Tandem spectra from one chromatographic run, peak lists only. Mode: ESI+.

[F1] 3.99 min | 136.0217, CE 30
mass/charge = 109.0113; 136.0217
int = 22; 999

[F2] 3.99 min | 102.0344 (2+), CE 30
mass/charge = 56.9657; 58.0660; 58.5054; 60.9873; 67.5107; 70.0134; 74.0972; 78.9978; 79.0186; 88.0237; 97.0082
int = 999; 58; 98; 182; 153; 215; 186; 83; 353; 97; 41

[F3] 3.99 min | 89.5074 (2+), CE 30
mass/charge = 56.9656; 72.0452; 72.9378; 113.9640
int = 43; 999; 44; 115

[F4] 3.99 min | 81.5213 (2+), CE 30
mass/charge = 53.0395; 56.9657; 58.5054; 63.0073; 64.0152; 65.9945; 67.5106; 71.0298; 76.5160; 79.0550; 85.9437; 96.5251; 125.8773; 140.7666
int = 69; 999; 97; 323; 47; 665; 61; 95; 50; 652; 48; 50; 44; 51

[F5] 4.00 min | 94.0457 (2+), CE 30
mass/charge = 59.5220; 62.0247; 71.0299; 71.5304; 72.0286; 80.0352; 82.0145; 100.0249
int = 81; 134; 999; 163; 41; 102; 53; 49

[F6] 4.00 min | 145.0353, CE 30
mass/charge = 60.9873; 62.9300; 72.9379; 84.9602; 103.9561; 104.0094; 120.0239; 121.9665; 122.0196
int = 256; 352; 41; 219; 556; 232; 51; 553; 999

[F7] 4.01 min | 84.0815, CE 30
mass/charge = 56.9658; 61.8924; 71.9526; 72.0289
int = 513; 600; 757; 999

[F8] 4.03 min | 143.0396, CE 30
mass/charge = 60.9874; 70.0133; 78.9978; 79.0187; 84.9604; 97.0081; 102.0136; 120.0239
int = 584; 45; 185; 104; 228; 73; 620; 999

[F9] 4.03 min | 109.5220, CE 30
mass/charge = 72.9379; 77.9995; 86.0071; 87.0047
int = 51; 231; 41; 999

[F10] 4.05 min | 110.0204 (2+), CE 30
mass/charge = 72.9379; 77.9995; 86.5062; 87.0047; 87.5063; 112.9672; 113.9641; 131.9744
int = 63; 250; 92; 999; 60; 85; 764; 152

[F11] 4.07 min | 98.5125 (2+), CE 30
mass/charge = 56.9658; 71.9409; 72.9380; 74.9983; 77.9995; 79.0549; 81.0707; 86.5061; 87.0048; 108.9591; 112.9671; 113.9642; 131.9747
int = 168; 45; 188; 45; 165; 43; 165; 54; 750; 47; 113; 999; 151

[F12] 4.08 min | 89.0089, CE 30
mass/charge = 72.0452
int = 999

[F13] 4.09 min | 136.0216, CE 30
mass/charge = 109.0111; 136.0217
int = 16; 999

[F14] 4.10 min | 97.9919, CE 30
mass/charge = 56.9430; 56.9657; 71.9410; 72.9379; 74.9984; 77.9995; 86.0071; 87.0047
int = 50; 282; 68; 218; 102; 200; 53; 999

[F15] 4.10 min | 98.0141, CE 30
mass/charge = 56.9656; 71.9410; 72.9379; 74.9984; 77.9995; 86.0071; 87.0047
int = 236; 51; 225; 91; 178; 50; 999

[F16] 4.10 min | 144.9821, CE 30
mass/charge = 60.9873; 62.9299; 78.9978; 84.9605; 103.9561; 104.0092; 121.9666; 122.0195
int = 227; 387; 58; 560; 435; 232; 497; 999

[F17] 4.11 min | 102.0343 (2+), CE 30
mass/charge = 56.9657; 58.0660; 58.5055; 60.9874; 67.5107; 70.0133; 74.0607; 74.0972; 76.5159; 78.9977; 79.0186; 88.0238; 97.0083
int = 999; 65; 97; 172; 136; 174; 41; 171; 52; 76; 388; 92; 49

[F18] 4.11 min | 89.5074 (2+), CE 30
mass/charge = 56.9657; 72.0452; 73.0485; 113.9641
int = 44; 999; 42; 98

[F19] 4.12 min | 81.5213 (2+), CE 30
mass/charge = 56.9657; 58.5055; 61.7591; 63.0072; 64.0151; 65.9944; 67.5107; 71.0300; 75.2751; 79.0550; 94.1476; 118.8742; 155.2858
int = 999; 92; 54; 262; 52; 919; 270; 108; 50; 752; 60; 53; 62

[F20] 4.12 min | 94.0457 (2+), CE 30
mass/charge = 59.5220; 62.0247; 71.0299; 71.5303; 72.0286; 80.0351; 82.0145; 100.0248
int = 100; 124; 999; 127; 56; 93; 62; 44

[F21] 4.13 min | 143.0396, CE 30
mass/charge = 60.9874; 78.9977; 84.9604; 102.0136; 120.0239
int = 543; 197; 196; 623; 999

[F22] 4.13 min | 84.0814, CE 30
mass/charge = 56.9656; 71.9526; 72.0286
int = 635; 633; 999

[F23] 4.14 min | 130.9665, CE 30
mass/charge = 71.9410; 72.9379; 77.9995; 87.0047; 88.0046; 89.9405; 112.9670; 113.9641
int = 52; 167; 191; 999; 52; 49; 53; 554

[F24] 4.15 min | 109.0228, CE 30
mass/charge = 71.9409; 72.9378; 74.9983; 77.0019; 77.9994; 86.0071; 87.0046; 96.0099
int = 41; 43; 74; 40; 216; 131; 999; 40

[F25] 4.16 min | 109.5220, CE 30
mass/charge = 72.9379; 77.9995; 87.0047; 96.0099
int = 53; 237; 999; 48

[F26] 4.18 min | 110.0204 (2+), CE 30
mass/charge = 72.9379; 77.9995; 86.5063; 87.0047; 87.5065; 96.0099; 112.9672; 113.9641; 131.9745
int = 61; 237; 103; 999; 50; 41; 104; 806; 155

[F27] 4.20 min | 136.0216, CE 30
mass/charge = 109.0112; 136.0217
int = 18; 999

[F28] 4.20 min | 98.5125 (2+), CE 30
mass/charge = 56.9657; 72.9380; 74.9984; 77.9995; 79.0550; 81.0706; 86.5064; 87.0047; 108.9588; 112.9671; 113.9641; 131.9742
int = 203; 189; 55; 143; 61; 159; 95; 763; 54; 117; 999; 163

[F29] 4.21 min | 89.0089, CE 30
mass/charge = 72.0452
int = 999

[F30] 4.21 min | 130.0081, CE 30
mass/charge = 77.9995; 78.9978; 86.0070; 87.0047; 96.0099; 97.0081; 112.9671; 113.9641
int = 204; 41; 45; 999; 47; 57; 105; 490

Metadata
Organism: Homo sapiens
Instrument: Thermo Q Exactive Orbitrap
Material: cultured cells
Strain: T24 bladder cancer cell line
Method: positive mode, reversed phase
Time: 24 h
This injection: treatment: Hypoxia plus glucose restriction; sample source: T24 cells
Data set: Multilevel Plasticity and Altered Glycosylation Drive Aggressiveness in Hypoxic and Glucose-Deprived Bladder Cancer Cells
